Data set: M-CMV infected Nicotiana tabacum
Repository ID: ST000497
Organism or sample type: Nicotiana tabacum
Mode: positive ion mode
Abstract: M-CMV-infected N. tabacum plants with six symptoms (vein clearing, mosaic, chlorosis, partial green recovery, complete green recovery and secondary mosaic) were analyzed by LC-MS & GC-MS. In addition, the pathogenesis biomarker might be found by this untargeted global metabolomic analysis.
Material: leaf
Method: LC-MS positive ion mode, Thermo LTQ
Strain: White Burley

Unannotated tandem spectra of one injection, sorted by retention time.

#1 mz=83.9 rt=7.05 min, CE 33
vs [50-100%]:
83.9
w [0-5%]:
56.0

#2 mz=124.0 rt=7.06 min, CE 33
vs [50-100%]:
106.9 123.9
m [5-20%]:
67.8 106.0
w [0-5%]:
79.0 94.9

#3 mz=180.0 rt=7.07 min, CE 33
vs [50-100%]:
133.1 134.0 163.1
s [20-50%]:
162.0
m [5-20%]:
132.0 135.1 151.1 161.0
w [0-5%]:
123.1 146.9 152.0 180.0

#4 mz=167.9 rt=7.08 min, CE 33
vs [50-100%]:
83.9 120.9 149.0 149.9 151.1
s [20-50%]:
122.0 139.0 140.0
m [5-20%]:
84.8 123.0 131.0 131.9 168.0
w [0-5%]:
104.9 107.1 110.8 124.0 125.1 130.0 133.0 135.1 136.0

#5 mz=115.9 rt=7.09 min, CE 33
vs [50-100%]:
83.9 116.0
m [5-20%]:
86.9 96.9
w [0-5%]:
69.0 72.9 88.0 97.9 98.9

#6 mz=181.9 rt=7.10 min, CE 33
vs [50-100%]:
134.1
s [20-50%]:
133.1 135.0
m [5-20%]:
163.1 164.0
w [0-5%]:
136.1 160.9 162.0 165.1

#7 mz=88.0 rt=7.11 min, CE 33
vs [50-100%]:
88.0
m [5-20%]:
87.0

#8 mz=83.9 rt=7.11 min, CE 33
vs [50-100%]:
83.9

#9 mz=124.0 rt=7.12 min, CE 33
vs [50-100%]:
106.9 123.9
m [5-20%]:
67.9 106.3
w [0-5%]:
78.9 94.9

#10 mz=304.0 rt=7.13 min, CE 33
vs [50-100%]:
286.9
s [20-50%]:
199.0
m [5-20%]:
286.1
w [0-5%]:
111.1 285.2

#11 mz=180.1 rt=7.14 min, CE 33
vs [50-100%]:
133.0 134.0 163.0
s [20-50%]:
135.0 162.1
m [5-20%]:
131.9 161.1
w [0-5%]:
136.0 151.0 152.1 180.1

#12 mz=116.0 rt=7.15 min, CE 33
vs [50-100%]:
83.9 116.0
m [5-20%]:
86.8 96.9
w [0-5%]:
88.0 98.0 98.8
